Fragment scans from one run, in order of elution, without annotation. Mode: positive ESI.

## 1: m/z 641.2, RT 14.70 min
{"m_z": [220.9, 251.2, 263.0, 274.8, 302.9, 311.0, 323.0, 343.1, 377.0, 401.2, 417.2, 422.8, 496.9, 507.0, 523.2, 525.0, 535.1, 545.1, 549.1, 562.5, 563.2, 581.2, 605.1, 623.2], "rel_int": [15, 6, 6, 5, 5, 4, 7, 9, 17, 5, 4, 6, 7, 14, 6, 8, 9, 7, 96, 5, 57, 25, 6, 100]}

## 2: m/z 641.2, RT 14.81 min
{"m_z": [220.9, 249.0, 259.2, 263.1, 287.1, 326.8, 343.1, 355.4, 359.1, 364.1, 365.1, 373.1, 376.9, 401.0, 413.1, 433.0, 441.0, 461.0, 483.1, 507.2, 525.0, 531.0, 535.0, 545.3, 549.1, 563.1, 581.2, 605.2, 623.1], "rel_int": [10, 4, 5, 4, 4, 6, 10, 4, 5, 5, 4, 4, 10, 10, 4, 7, 7, 4, 8, 5, 10, 5, 6, 5, 100, 44, 31, 6, 74]}

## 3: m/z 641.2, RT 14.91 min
{"m_z": [207.0, 211.1, 220.9, 235.0, 236.9, 239.1, 240.9, 247.1, 262.9, 272.4, 275.0, 291.0, 319.1, 323.0, 343.2, 351.1, 359.1, 364.2, 377.0, 401.0, 432.9, 440.9, 443.1, 468.9, 483.2, 507.1, 524.9, 535.1, 545.3, 549.1, 563.2, 581.3, 585.2, 605.3, 623.2, 641.2], "rel_int": [5, 5, 19, 7, 7, 5, 4, 10, 6, 4, 7, 5, 5, 8, 15, 4, 7, 6, 13, 10, 6, 6, 7, 7, 8, 7, 9, 4, 9, 100, 42, 30, 5, 9, 96, 8]}

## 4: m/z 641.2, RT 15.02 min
{"m_z": [208.9, 210.9, 215.0, 220.8, 225.0, 239.0, 253.1, 260.5, 276.9, 289.0, 298.9, 303.0, 323.0, 332.9, 343.1, 364.1, 365.0, 377.0, 383.1, 417.0, 423.0, 451.1, 456.8, 467.3, 483.0, 489.2, 507.0, 525.0, 535.2, 545.1, 549.1, 563.1, 567.2, 581.2, 605.3, 623.2], "rel_int": [8, 4, 8, 10, 4, 5, 5, 5, 4, 13, 4, 6, 12, 4, 7, 5, 6, 15, 6, 7, 5, 5, 6, 5, 8, 6, 10, 4, 8, 13, 100, 40, 5, 23, 10, 88]}

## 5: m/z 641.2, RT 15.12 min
{"m_z": [209.0, 216.9, 220.8, 224.9, 237.1, 246.9, 263.2, 268.9, 271.1, 273.0, 277.2, 293.0, 305.0, 322.9, 349.1, 355.3, 361.0, 372.9, 377.1, 393.2, 403.0, 404.9, 433.0, 441.2, 483.2, 507.1, 523.2, 525.2, 535.1, 545.1, 549.1, 563.2, 567.2, 581.2, 623.2, 641.3], "rel_int": [6, 9, 13, 7, 5, 5, 8, 5, 8, 8, 7, 9, 6, 5, 9, 6, 5, 8, 13, 5, 8, 6, 6, 7, 10, 8, 6, 7, 6, 6, 100, 40, 7, 35, 90, 7]}

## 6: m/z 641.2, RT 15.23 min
{"m_z": [203.2, 220.9, 235.1, 257.0, 260.9, 263.0, 275.0, 298.9, 303.1, 306.9, 312.2, 323.1, 329.1, 339.5, 343.0, 347.0, 364.0, 376.9, 383.0, 401.0, 417.1, 421.1, 441.1, 461.0, 479.4, 483.1, 505.2, 525.0, 531.1, 545.2, 549.1, 563.2, 581.1, 605.0, 623.2, 641.1], "rel_int": [5, 6, 5, 7, 10, 5, 5, 9, 5, 5, 5, 10, 5, 5, 11, 6, 6, 12, 9, 11, 5, 6, 7, 8, 7, 7, 5, 6, 7, 7, 76, 48, 35, 8, 100, 6]}

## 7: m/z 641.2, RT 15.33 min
{"m_z": [203.2, 207.0, 221.0, 223.0, 260.9, 272.9, 281.0, 292.9, 313.1, 321.0, 322.9, 342.9, 352.9, 355.1, 363.9, 369.0, 373.1, 377.1, 382.9, 387.2, 401.1, 417.2, 432.8, 440.7, 467.0, 479.0, 483.1, 507.2, 525.0, 535.0, 549.1, 563.2, 581.2, 605.2, 623.1, 641.3], "rel_int": [5, 10, 8, 5, 6, 8, 12, 8, 7, 7, 10, 6, 7, 7, 5, 8, 12, 16, 11, 10, 7, 6, 9, 6, 7, 7, 17, 14, 7, 6, 100, 51, 37, 13, 96, 9]}

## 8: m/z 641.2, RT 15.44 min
{"m_z": [221.0, 223.1, 235.0, 263.3, 275.1, 277.1, 301.0, 307.1, 321.0, 324.9, 343.2, 351.0, 355.0, 372.9, 377.2, 383.1, 401.2, 441.0, 456.9, 461.0, 467.1, 469.3, 483.0, 497.1, 505.0, 506.7, 523.3, 525.0, 535.1, 545.1, 549.1, 563.1, 581.2, 605.3, 623.2, 641.0], "rel_int": [10, 10, 7, 6, 9, 6, 8, 10, 11, 7, 6, 8, 13, 8, 19, 10, 17, 6, 9, 6, 8, 6, 15, 9, 9, 9, 6, 9, 14, 22, 100, 70, 40, 12, 91, 12]}

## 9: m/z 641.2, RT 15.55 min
{"m_z": [208.4, 209.1, 220.9, 223.1, 235.2, 257.1, 259.0, 260.9, 268.6, 298.8, 315.5, 321.0, 323.0, 342.9, 349.1, 360.7, 363.2, 364.1, 372.9, 376.9, 381.2, 432.9, 441.1, 455.3, 487.1, 507.2, 525.1, 531.2, 535.2, 545.1, 549.1, 563.2, 581.2, 605.2, 623.2, 641.0], "rel_int": [6, 7, 14, 6, 6, 6, 9, 7, 6, 7, 13, 7, 7, 6, 8, 6, 6, 9, 9, 14, 8, 8, 14, 6, 9, 7, 8, 9, 8, 24, 95, 43, 29, 8, 100, 15]}

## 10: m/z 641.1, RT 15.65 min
{"m_z": [195.1, 220.9, 240.7, 247.0, 248.9, 278.9, 280.7, 283.8, 313.1, 323.2, 327.1, 329.2, 358.8, 364.0, 373.1, 377.0, 383.1, 385.0, 401.3, 406.8, 415.2, 429.1, 439.0, 455.0, 461.1, 465.2, 507.1, 534.9, 544.8, 549.1, 563.1, 567.1, 581.1, 584.9, 623.2, 641.3], "rel_int": [7, 8, 5, 6, 7, 6, 4, 6, 7, 7, 5, 7, 6, 8, 7, 8, 11, 5, 7, 8, 6, 6, 8, 5, 5, 10, 13, 10, 11, 61, 47, 6, 23, 8, 100, 12]}

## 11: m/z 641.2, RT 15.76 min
{"m_z": [207.2, 221.0, 235.2, 247.3, 263.1, 277.0, 285.2, 289.1, 327.2, 340.9, 343.0, 351.0, 358.9, 364.1, 373.1, 376.9, 389.0, 401.0, 407.0, 411.0, 415.2, 417.1, 432.7, 441.0, 461.2, 483.3, 507.2, 525.0, 545.1, 549.1, 563.1, 581.2, 585.0, 605.0, 623.1, 641.2], "rel_int": [6, 7, 9, 5, 6, 7, 7, 10, 7, 7, 8, 7, 5, 8, 13, 14, 6, 9, 8, 7, 7, 11, 9, 5, 5, 19, 9, 12, 11, 100, 47, 27, 5, 10, 96, 5]}

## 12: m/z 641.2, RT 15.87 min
{"m_z": [198.7, 206.8, 221.0, 235.0, 276.9, 289.0, 299.0, 302.9, 312.8, 316.9, 320.9, 322.9, 329.2, 336.9, 341.2, 342.9, 354.9, 359.1, 377.0, 415.2, 433.0, 441.0, 461.2, 467.1, 483.2, 506.9, 531.0, 545.3, 549.1, 563.1, 567.2, 581.2, 604.9, 622.5, 623.1, 641.2], "rel_int": [9, 8, 12, 6, 6, 15, 6, 6, 7, 8, 6, 14, 11, 9, 7, 12, 7, 13, 16, 6, 11, 9, 10, 7, 6, 17, 11, 21, 79, 73, 6, 29, 7, 7, 100, 8]}

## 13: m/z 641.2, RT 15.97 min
{"m_z": [208.9, 220.9, 250.9, 263.0, 273.0, 285.1, 303.0, 311.6, 313.1, 323.1, 329.0, 346.9, 350.9, 355.1, 364.1, 365.0, 373.1, 377.0, 383.0, 433.1, 443.0, 471.1, 483.2, 497.2, 507.2, 527.2, 545.2, 549.1, 563.2, 581.2, 623.2], "rel_int": [5, 16, 5, 7, 6, 4, 5, 5, 6, 7, 8, 7, 4, 7, 5, 4, 11, 10, 5, 8, 5, 6, 5, 5, 11, 5, 7, 100, 67, 20, 80]}

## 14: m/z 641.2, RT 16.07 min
{"m_z": [191.2, 194.9, 220.4, 221.1, 247.0, 257.0, 263.0, 278.8, 307.3, 329.0, 355.2, 361.1, 363.2, 372.9, 377.1, 378.9, 383.2, 393.3, 401.1, 405.0, 433.0, 465.1, 483.4, 489.2, 507.1, 521.2, 531.4, 545.1, 549.1, 563.1, 581.2, 623.2, 641.2], "rel_int": [5, 6, 5, 6, 6, 5, 7, 4, 5, 9, 5, 4, 12, 5, 12, 8, 8, 4, 10, 6, 5, 5, 4, 5, 14, 7, 11, 16, 75, 50, 26, 100, 7]}

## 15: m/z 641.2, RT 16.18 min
{"m_z": [216.3, 220.8, 234.9, 252.9, 254.7, 273.1, 274.7, 277.0, 287.0, 289.2, 290.8, 299.0, 320.8, 322.8, 325.2, 340.9, 343.1, 349.1, 355.0, 366.9, 369.0, 371.0, 373.2, 377.1, 383.1, 401.1, 483.2, 507.2, 524.9, 527.1, 531.3, 545.1, 549.1, 563.1, 581.2, 623.1], "rel_int": [18, 15, 16, 9, 8, 15, 10, 8, 13, 14, 10, 19, 15, 8, 10, 8, 10, 20, 9, 9, 13, 9, 7, 8, 12, 15, 13, 20, 18, 16, 28, 13, 100, 51, 44, 99]}

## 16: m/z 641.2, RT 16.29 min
{"m_z": [197.0, 222.7, 224.9, 247.1, 250.0, 251.1, 269.1, 289.0, 313.1, 318.1, 322.8, 341.1, 348.7, 354.8, 363.4, 377.1, 389.1, 391.2, 395.0, 401.1, 405.1, 411.1, 441.0, 483.5, 489.0, 507.1, 523.3, 525.3, 527.5, 545.3, 549.2, 563.0, 567.3, 581.4, 623.2, 641.1], "rel_int": [6, 6, 6, 9, 8, 19, 6, 6, 13, 5, 8, 11, 6, 8, 7, 8, 6, 5, 5, 10, 15, 6, 14, 9, 9, 17, 9, 8, 9, 11, 81, 36, 11, 15, 100, 24]}

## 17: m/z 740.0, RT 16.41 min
{"m_z": [206.7, 264.9, 412.7, 470.8, 618.8, 676.8], "rel_int": [6, 78, 29, 89, 30, 100]}

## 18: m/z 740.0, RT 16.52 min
{"m_z": [264.9, 412.8, 470.8, 618.8, 676.8], "rel_int": [84, 23, 79, 34, 100]}

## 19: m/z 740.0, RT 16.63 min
{"m_z": [206.8, 264.9, 412.8, 470.8, 618.8, 676.9], "rel_int": [5, 59, 16, 66, 33, 100]}

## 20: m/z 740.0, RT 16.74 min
{"m_z": [206.9, 264.9, 412.8, 470.8, 618.8, 676.8], "rel_int": [8, 77, 16, 89, 33, 100]}

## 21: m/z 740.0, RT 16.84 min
{"m_z": [206.8, 264.8, 412.8, 470.8, 618.8, 676.9], "rel_int": [5, 85, 18, 62, 23, 100]}

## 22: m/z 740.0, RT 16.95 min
{"m_z": [264.8, 412.7, 470.8, 618.8, 676.9], "rel_int": [67, 14, 75, 26, 100]}

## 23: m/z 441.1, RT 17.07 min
{"m_z": [189.8, 251.9, 271.8, 283.8, 334.9], "rel_int": [17, 100, 4, 14, 10]}

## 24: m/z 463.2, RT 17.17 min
{"m_z": [186.0, 211.8, 226.5, 251.9, 252.6, 253.6, 274.0, 313.0, 314.2, 314.9, 346.4, 355.4, 356.0, 357.0, 463.1], "rel_int": [2, 1, 2, 1, 3, 1, 6, 2, 13, 7, 1, 1, 24, 2, 100]}

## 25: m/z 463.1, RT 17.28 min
{"m_z": [185.9, 211.9, 226.2, 252.2, 273.9, 310.6, 311.5, 312.9, 313.7, 314.5, 315.5, 346.3, 356.0, 356.8, 463.1], "rel_int": [1, 2, 2, 2, 4, 1, 1, 2, 2, 14, 1, 1, 23, 1, 100]}

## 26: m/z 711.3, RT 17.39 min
{"m_z": [450.1, 536.2, 563.2, 564.2, 591.2, 684.3, 685.3, 711.2], "rel_int": [6, 4, 100, 31, 8, 43, 8, 99]}

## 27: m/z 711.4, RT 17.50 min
{"m_z": [450.1, 563.2, 564.2, 591.2, 684.2, 685.2, 711.2], "rel_int": [4, 100, 36, 8, 39, 20, 99]}

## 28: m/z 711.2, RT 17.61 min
{"m_z": [563.2, 564.2, 591.2, 684.2, 685.3, 711.2], "rel_int": [100, 22, 6, 46, 12, 63]}

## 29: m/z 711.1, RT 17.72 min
{"m_z": [563.2, 564.2, 576.2, 591.1, 620.1, 684.1, 711.2], "rel_int": [100, 20, 6, 9, 6, 26, 83]}

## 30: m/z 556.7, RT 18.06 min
{"m_z": [190.9, 193.8, 283.9, 290.8, 313.9, 350.8, 353.1, 361.7, 367.8, 390.9, 391.9, 392.7, 397.1, 414.0, 415.3, 420.9, 428.7, 481.2, 485.1, 488.8, 492.9, 511.0, 511.8, 524.2, 525.5, 531.3, 537.9, 538.8, 542.1, 556.7], "rel_int": [8, 11, 23, 28, 7, 29, 100, 44, 24, 11, 22, 9, 31, 15, 5, 55, 12, 36, 5, 57, 29, 31, 35, 14, 5, 7, 9, 8, 11, 32]}

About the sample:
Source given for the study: six distinct collections of cyanobacteria
Mass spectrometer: LCQ Classic
Preparation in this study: Cyanobacterial extracts fractionated into nine fractions by polarity; LC-MS/MS on an LCQ Classic.
Sample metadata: fraction: G
Data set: Molecular networking as a dereplication strategy-Figure 3
